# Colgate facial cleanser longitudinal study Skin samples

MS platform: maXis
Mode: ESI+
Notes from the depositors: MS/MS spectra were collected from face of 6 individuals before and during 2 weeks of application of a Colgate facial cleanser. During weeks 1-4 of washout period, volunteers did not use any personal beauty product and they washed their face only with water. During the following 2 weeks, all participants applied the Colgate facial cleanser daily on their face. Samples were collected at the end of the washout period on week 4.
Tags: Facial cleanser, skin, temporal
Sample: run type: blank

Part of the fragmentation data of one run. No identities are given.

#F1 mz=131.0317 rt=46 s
abundant (above 30% of base peak):
131.0317
less abundant (10-30%):
112.9890
low abundance (below 10%):
86.0961, 112.9526, 113.0566, 113.9628, 121.9605, 129.0304

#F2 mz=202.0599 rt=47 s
abundant (above 30% of base peak):
75.0419, 76.0475, 97.0688, 105.0663, 112.9032, 132.9842, 134.9950, 137.0120, 149.0115, 159.1175, 166.0198, 183.0257, 185.1866, 191.0567

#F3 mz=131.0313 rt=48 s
abundant (above 30% of base peak):
131.0320
low abundance (below 10%):
113.0604, 113.9741, 114.0886

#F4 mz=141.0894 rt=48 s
abundant (above 30% of base peak):
141.0907
less abundant (10-30%):
113.0926, 123.1193, 123.9566

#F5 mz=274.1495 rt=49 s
abundant (above 30% of base peak):
91.0393
less abundant (10-30%):
75.0456, 166.1060, 167.1129
low abundance (below 10%):
102.0955, 113.0996, 126.0738, 165.1306, 173.0456, 223.1334, 229.9253, 235.0505, 240.1413, 251.9265

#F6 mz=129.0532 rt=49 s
abundant (above 30% of base peak):
129.0523
low abundance (below 10%):
110.0578

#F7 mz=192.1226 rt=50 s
abundant (above 30% of base peak):
87.0445, 154.0117, 192.1193
less abundant (10-30%):
102.0534, 129.0926, 151.9482, 165.0313, 175.0945, 175.1298, 176.0917

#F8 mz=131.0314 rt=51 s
abundant (above 30% of base peak):
131.0297
less abundant (10-30%):
111.0190
low abundance (below 10%):
98.0568, 113.0540, 121.9638

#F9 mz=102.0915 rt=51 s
abundant (above 30% of base peak):
102.0914
low abundance (below 10%):
85.0601

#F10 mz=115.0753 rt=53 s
abundant (above 30% of base peak):
115.0786
less abundant (10-30%):
86.0537, 97.0649

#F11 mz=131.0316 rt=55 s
abundant (above 30% of base peak):
113.0622, 113.9595, 131.0338
less abundant (10-30%):
90.0149, 114.0569

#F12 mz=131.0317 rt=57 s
abundant (above 30% of base peak):
131.0312
low abundance (below 10%):
114.0510
